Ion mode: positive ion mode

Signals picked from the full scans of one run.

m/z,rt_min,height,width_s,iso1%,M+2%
515.319,1.97,9.4e3,2,-,-
253.154,1.97,8.3e3,5,25,-
255.942,1.97,7.0e3,2,-,-
309.159,1.97,5.7e3,2,-,-
272.936,1.97,4.4e3,2,-,-
331.140,1.97,3.6e3,2,-,-
328.137,1.98,2.3e4,3,15,-
376.170,1.98,7.8e3,2,25,-
292.118,1.98,4.6e3,2,-,-
537.302,1.98,4.2e3,2,-,-
385.216,1.98,3.8e3,2,-,-
355.197,1.98,1.2e4,3,-,-
176.556,1.98,3.6e3,5,-,-
159.028,1.99,1.5e4,2,-,-
367.055,1.99,8.3e3,2,-,-
119.035,1.99,4.0e3,2,-,-
385.066,1.99,3.8e3,1,-,-
283.103,1.99,3.7e3,2,-,-
147.038,1.99,3.2e3,9,-,-
199.187,1.99,3.2e3,22,-,-
242.113,1.99,1.0e4,2,-,-
563.150,1.99,8.1e3,2,-,-
112.050,1.99,8.1e3,6,-,-
452.107,1.99,4.3e3,1,-,-
183.112,2.00,1.4e4,2,10,-
301.051,2.00,1.1e4,2,37,-
175.085,2.00,1.0e4,3,-,-
130.064,2.00,7.9e3,3,-,-
201.105,2.00,5.5e3,2,-,-
79.018,2.00,4.6e3,23,-,-
157.078,2.00,4.2e3,3,-,-
207.149,2.00,1.5e4,2,-,-
246.132,2.00,1.3e4,3,-,-
200.127,2.00,5.2e3,2,-,-
132.043,2.00,3.7e3,3,-,-
110.008,2.01,1.8e4,24,-,-
225.161,2.01,1.5e4,3,-,-
323.174,2.01,1.0e4,2,-,-
255.170,2.01,7.6e3,3,-,-
345.157,2.01,6.7e3,2,-,-
